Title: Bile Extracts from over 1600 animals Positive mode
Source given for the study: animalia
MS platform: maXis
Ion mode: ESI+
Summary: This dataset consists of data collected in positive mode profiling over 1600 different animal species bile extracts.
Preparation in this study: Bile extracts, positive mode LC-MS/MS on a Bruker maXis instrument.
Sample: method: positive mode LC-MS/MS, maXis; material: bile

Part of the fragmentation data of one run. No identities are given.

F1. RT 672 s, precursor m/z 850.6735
109.099; 4
134.985; 5
158.965; 23
159.974; 4
218.922; 4
223.092; 4
226.949; 28
243.938; 7
270.982; 7
271.969; 4
312.040; 7
362.882; 4
389.405; 4
438.925; 4
645.548; 10
850.678; 100

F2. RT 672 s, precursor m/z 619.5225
125.991; 24
158.954; 19
214.011; 24
226.935; 24
246.969; 19
270.941; 20
289.932; 24
331.961; 21
391.312; 22
411.975; 19
414.975; 20
415.971; 22
477.990; 44
539.942; 25
539.993; 100
558.005; 58
616.552; 36
617.534; 47

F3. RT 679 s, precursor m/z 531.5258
135.006; 7
158.964; 7
176.063; 5
190.966; 8
191.063; 5
336.851; 5
531.526; 100

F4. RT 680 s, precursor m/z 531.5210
135.002; 7
158.965; 19
176.066; 7
200.949; 7
226.955; 6
311.078; 6
327.210; 6
329.233; 7
349.227; 5
403.054; 5
531.521; 100

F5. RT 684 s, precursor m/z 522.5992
177.005; 6
203.923; 6
216.878; 6
252.964; 9
253.016; 6
270.316; 11
296.307; 8
298.352; 6
302.915; 6
322.002; 6
325.126; 5
522.599; 100

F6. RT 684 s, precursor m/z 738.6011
135.003; 6
158.965; 7
200.959; 5
226.946; 20
272.996; 4
413.310; 14
518.304; 4
659.434; 4
670.471; 12
670.612; 100
670.754; 5
671.525; 7
671.623; 44
672.569; 6
672.616; 19
673.630; 5
674.606; 28
735.525; 5

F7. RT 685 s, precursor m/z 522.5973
135.004; 6
142.980; 4
191.057; 5
268.275; 6
280.260; 4
296.328; 4
299.353; 5
305.188; 4
453.269; 4
504.477; 4
522.600; 100

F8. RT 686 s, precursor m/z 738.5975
158.965; 7
226.953; 12
413.305; 7
430.913; 5
670.618; 100
671.616; 53
672.615; 17
674.486; 4
674.613; 22

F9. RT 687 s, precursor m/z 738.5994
226.946; 5
670.612; 100
671.498; 4
671.617; 50
672.609; 21
674.604; 9

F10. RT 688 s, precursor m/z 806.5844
226.922; 4
226.953; 7
670.472; 6
670.612; 100
671.617; 51
672.615; 15
674.608; 16

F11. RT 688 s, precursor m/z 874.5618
135.001; 7
158.964; 96
226.952; 100
270.968; 6
294.949; 5
362.922; 5
670.535; 5
670.603; 27
671.616; 11

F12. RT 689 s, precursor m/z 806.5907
134.999; 4
226.959; 8
670.610; 100
671.536; 11
671.615; 49
672.566; 5
672.619; 13
674.603; 17

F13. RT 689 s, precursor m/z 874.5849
158.966; 100
226.955; 96
227.954; 6
270.980; 5
670.615; 25
671.601; 8
671.635; 10
674.612; 4

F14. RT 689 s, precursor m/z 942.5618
158.965; 28
226.952; 100
294.936; 8
670.609; 14
671.614; 6

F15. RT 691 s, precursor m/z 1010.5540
158.965; 22
226.950; 100
227.952; 4
294.942; 11
670.596; 5
671.609; 5

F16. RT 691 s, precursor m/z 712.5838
226.953; 19
238.953; 5
644.454; 5
644.593; 100
645.588; 32
646.604; 14

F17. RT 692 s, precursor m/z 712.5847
158.968; 7
183.072; 5
226.950; 6
644.466; 11
644.595; 100
645.511; 10
645.604; 81
646.561; 7
646.611; 12
647.607; 6

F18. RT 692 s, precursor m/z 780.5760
158.968; 5
226.949; 11
644.461; 7
644.597; 100
645.599; 47
646.565; 5
646.621; 14

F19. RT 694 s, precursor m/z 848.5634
158.912; 6
158.964; 85
176.068; 6
200.954; 6
226.951; 100
227.968; 6
267.088; 6
276.979; 6
294.936; 6
374.749; 7
398.956; 6
644.590; 41
645.556; 6
645.619; 11
646.607; 7
647.594; 9
711.537; 6
814.697; 6

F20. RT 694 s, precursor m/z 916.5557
135.006; 5
158.964; 30
226.951; 100
227.952; 4
294.937; 7
644.604; 10
850.700; 4

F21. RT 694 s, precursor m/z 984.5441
135.009; 4
158.963; 39
226.868; 6
226.893; 8
226.952; 100
227.960; 5
270.975; 6
294.920; 8
362.931; 5
644.602; 11

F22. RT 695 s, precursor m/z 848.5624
158.925; 7
158.964; 100
176.038; 6
186.991; 7
226.918; 11
226.949; 60
368.971; 5
509.952; 5
592.102; 5
644.586; 36
645.606; 11

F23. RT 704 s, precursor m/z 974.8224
158.960; 20
176.069; 6
216.921; 12
218.921; 8
226.951; 100
243.939; 6
270.976; 11
294.939; 16
312.010; 7
362.919; 48
430.854; 7
430.911; 42
431.923; 5
461.174; 7
498.892; 28
500.969; 6
566.886; 8
634.835; 6

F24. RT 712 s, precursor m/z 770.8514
158.963; 24
226.951; 100
227.949; 4
294.941; 6
362.924; 15
430.917; 5

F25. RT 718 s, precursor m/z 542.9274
134.014; 6
135.002; 100
136.004; 6
147.102; 8
158.965; 6
200.948; 18
202.974; 6
204.982; 12
270.977; 17
271.983; 8
341.042; 7
540.434; 7
540.552; 44

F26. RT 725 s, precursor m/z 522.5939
177.077; 1
184.985; 2
221.921; 1
243.011; 1
249.920; 1
253.999; 1
270.314; 4
298.342; 3
301.157; 1
522.595; 100

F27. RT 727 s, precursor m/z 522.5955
135.008; 1
147.988; 1
158.961; 1
184.891; 1
184.978; 2
191.905; 1
216.955; 1
249.906; 2
268.165; 1
270.312; 4
280.240; 1
296.327; 2
298.342; 2
320.962; 1
367.016; 1
522.596; 100

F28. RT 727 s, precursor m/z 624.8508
135.001; 7
158.965; 42
200.954; 8
216.922; 53
218.920; 16
226.954; 61
247.930; 6
266.287; 9
284.286; 10
415.974; 6
477.989; 10
540.011; 22
541.004; 7
558.014; 8
621.914; 12
622.024; 100
623.002; 17
623.042; 22

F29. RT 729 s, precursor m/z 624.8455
135.004; 7
158.964; 19
200.945; 5
216.867; 5
216.923; 25
218.917; 13
226.950; 43
284.293; 6
333.954; 4
475.990; 5
477.989; 6
539.945; 5
539.985; 8
540.019; 13
558.011; 9
622.028; 100
622.575; 5
623.025; 18

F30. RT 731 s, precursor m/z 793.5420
146.978; 22
158.965; 8
200.949; 9
226.952; 18
542.399; 9
542.492; 100
543.490; 26
544.270; 11
544.494; 8
666.328; 6
666.482; 87
667.480; 48
668.490; 14
725.462; 11
725.562; 71
726.467; 6
726.559; 43
727.579; 6
